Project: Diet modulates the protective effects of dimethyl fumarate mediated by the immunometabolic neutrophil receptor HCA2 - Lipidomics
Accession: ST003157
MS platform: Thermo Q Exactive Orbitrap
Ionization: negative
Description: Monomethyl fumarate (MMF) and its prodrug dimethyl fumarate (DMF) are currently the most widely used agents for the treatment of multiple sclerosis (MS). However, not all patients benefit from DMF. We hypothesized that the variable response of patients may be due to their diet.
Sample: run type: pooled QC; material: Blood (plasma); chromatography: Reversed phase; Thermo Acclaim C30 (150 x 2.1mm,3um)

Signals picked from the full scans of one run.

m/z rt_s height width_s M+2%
1013.817 1326 5.1e4 54 -
704.819 1326 5.0e4 61 -
663.850 1326 4.9e4 26 -
619.905 1326 4.7e4 295 -
918.891 1326 4.6e4 39 -
891.857 1326 4.4e4 460 -
687.893 1326 4.3e4 261 -
714.929 1326 4.3e4 187 -
908.783 1326 4.1e4 32 -
946.840 1326 4.1e4 86 -
836.890 1326 4.0e4 126 -
731.837 1326 3.9e4 82 -
799.824 1326 3.9e4 32 -
595.861 1326 3.9e4 63 -
1041.042 1326 3.9e4 39 -
824.822 1326 3.9e4 28 -
851.094 1326 3.6e4 239 -
973.054 1329 5.3e4 245 -
1056.780 1329 4.1e4 85 -
850.821 1337 2.0e5 201 -
918.809 1337 1.7e5 196 -
932.825 1337 1.1e5 167 41
1000.813 1337 1.0e5 113 -
1054.782 1337 8.4e4 388 -
920.806 1337 7.4e4 67 -
1068.798 1337 7.3e4 178 -
852.818 1337 6.7e4 183 -
877.840 1337 6.4e4 178 -
1122.769 1337 5.9e4 388 56
700.914 1337 5.2e4 108 -
823.869 1337 5.0e4 272 -
848.867 1337 4.6e4 120 -
840.794 1337 4.5e4 53 -
904.879 1337 4.4e4 26 -
798.847 1337 4.2e4 192 -
866.837 1337 4.0e4 97 -
730.860 1337 4.0e4 139 -
1038.817 1337 3.9e4 49 -
986.796 1340 1.2e5 282 35
945.827 1340 6.4e4 403 -
970.828 1340 5.4e4 39 -
794.864 1340 5.4e4 26 -
916.856 1340 4.4e4 42 -
1014.828 1340 4.1e4 30 -
840.874 1340 3.8e4 131 -
715.848 1340 3.8e4 200 -
1027.836 1340 3.7e4 28 -
959.846 1342 3.8e4 400 -
676.399 1346 1.4e5 7 36
704.431 1346 1.1e5 7 -
686.428 1346 1.0e5 7 -
648.368 1346 8.4e4 7 -
732.462 1346 8.2e4 7 -
714.459 1346 7.1e4 7 -
760.494 1346 6.4e4 7 -
658.397 1346 5.8e4 7 -
666.370 1346 5.8e4 7 -
844.588 1346 5.6e4 7 -
742.491 1346 5.3e4 7 -
788.525 1346 5.0e4 7 -
816.556 1346 5.0e4 9 -
854.616 1346 4.6e4 5 -
694.402 1346 4.2e4 7 -
872.619 1346 4.1e4 5 -
770.522 1346 4.0e4 9 -
311.202 1359 5.0e4 109 -
1136.786 1390 5.3e4 188 -
772.886 1394 3.9e4 133 -
758.870 1401 5.4e4 175 -
690.884 1407 4.8e4 90 -
701.102 1416 7.2e4 413 -
782.915 1426 4.7e4 174 -
962.834 1441 4.1e4 170 -
1190.756 1468 4.7e4 479 -
1249.050 1476 4.1e4 42 -
1210.993 1479 4.0e4 64 -
1221.018 1499 4.5e4 280 -
1136.925 1500 5.3e4 259 -
1126.897 1500 4.1e4 157 -
1277.081 1506 3.7e4 174 -
1011.847 1509 4.5e4 238 -
875.872 1520 4.9e4 223 -
1250.052 1521 4.2e4 253 -
1192.989 1527 5.0e4 108 -
1183.963 1528 4.1e4 121 -
1155.932 1528 3.8e4 236 -
1081.803 1530 4.3e4 385 -
1278.084 1545 3.6e4 211 -
1137.929 1550 4.7e4 173 -
566.901 1558 4.4e4 11 -
702.877 1558 3.9e4 40 -
1182.960 1566 4.1e4 136 -
753.854 1571 3.8e4 50 -
1486.751 1577 3.6e4 208 -
634.889 1582 4.1e4 141 -
964.825 1583 3.7e4 52 -
862.849 1589 3.8e4 83 -
1222.021 1591 4.3e4 127 -
976.847 1594 3.6e4 6 -
1204.774 1598 4.5e4 309 -
1201.787 1602 3.9e4 82 -
1217.778 1602 3.7e4 160 -
1164.957 1609 5.3e4 274 -
1065.816 1631 5.0e4 71 -
697.888 1631 4.6e4 20 -
894.844 1633 4.2e4 75 -
753.854 1634 3.7e4 22 -
867.857 1635 4.2e4 53 -
901.852 1639 4.1e4 101 -
1326.732 1651 3.8e4 167 -
765.876 1657 5.7e4 227 -
997.831 1662 5.2e4 632 -
702.877 1668 3.8e4 7 -
1258.744 1688 4.5e4 151 -
1272.760 1688 4.4e4 49 -
1003.833 1702 4.3e4 46 -
976.847 1716 3.6e4 99 -
702.877 1733 4.3e4 12 -
1133.802 1739 3.6e4 49 -
1154.926 1744 4.3e4 14 -
694.400 1762 5.4e4 83 -
826.584 1763 6.0e4 67 -
557.834 1771 9.6e4 5 -
634.889 1793 3.8e4 53 -
861.827 1802 3.8e4 29 -
935.844 1805 4.3e4 36 -
1165.960 1824 4.1e4 6 -
1030.819 1824 3.7e4 37 -
1147.814 1826 3.8e4 63 -
774.798 1827 4.1e4 19 -
702.877 1844 3.7e4 43 -
799.870 1846 4.9e4 15 -
761.494 1853 4.7e4 58 -
915.802 1867 4.5e4 89 -
638.822 1872 5.1e4 11 -
722.431 1872 4.1e4 290 -
1065.812 1896 4.6e4 219 -
670.732 1907 4.8e4 12 -
1066.807 1946 3.7e4 81 -
640.334 1972 3.8e4 38 -
566.901 1990 5.1e4 12 -
634.889 1990 4.1e4 7 -
725.853 1991 5.5e4 127 -
657.867 1991 5.2e4 502 -
793.839 1991 4.3e4 284 -
929.819 1991 3.8e4 23 -
672.412 1992 4.9e4 34 -
1065.812 2003 4.1e4 75 -
756.541 2015 4.8e4 186 -
935.846 2022 3.8e4 34 -
711.839 2034 7.7e4 483 -
1165.959 2043 3.7e4 14 -
668.365 2071 5.3e4 342 -
700.478 2072 8.8e4 418 -
978.759 2079 3.8e4 239 -
658.394 2082 1.7e5 388 -
434.857 2082 8.2e4 54 -
733.463 2082 8.0e4 164 -
666.368 2082 7.8e4 660 -
816.553 2082 7.3e4 28 -
649.369 2082 6.4e4 386 -
771.523 2082 6.3e4 137 -
553.840 2082 5.2e4 15 -
638.337 2082 5.1e4 372 -
854.614 2082 4.5e4 381 -
469.781 2082 4.1e4 20 -
707.824 2082 4.0e4 31 -
692.792 2082 4.0e4 60 -
380.921 2082 3.9e4 24 -
380.885 2082 3.8e4 25 -
861.828 2082 3.6e4 223 -
567.855 2128 5.6e4 15 -
701.481 2128 4.9e4 106 -
570.833 2128 4.3e4 81 -
706.809 2128 4.2e4 87 -
700.442 2145 6.4e4 62 -
1056.780 2156 3.8e4 74 -
589.879 2157 5.0e4 398 -
352.853 2160 1.9e5 11 -
366.869 2160 1.4e5 39 -
585.865 2160 1.1e5 10 -
500.785 2160 8.8e4 24 -
670.731 2160 6.4e4 11 -
688.741 2160 6.1e4 10 -
684.747 2160 5.6e4 11 -
434.893 2160 4.6e4 18 -
707.823 2160 4.6e4 12 -
502.780 2160 4.1e4 25 -
599.881 2160 3.6e4 8 -
556.816 2161 4.0e4 154 -
844.584 2163 4.5e4 48 -
686.426 2164 3.0e5 473 12
676.397 2164 2.7e5 387 -
571.850 2164 2.1e5 13 -
714.457 2164 2.0e5 492 -
648.366 2164 1.9e5 422 -
742.489 2164 1.6e5 387 -
557.834 2164 1.5e5 10 -
420.841 2164 1.2e5 169 -
760.491 2164 1.1e5 315 -
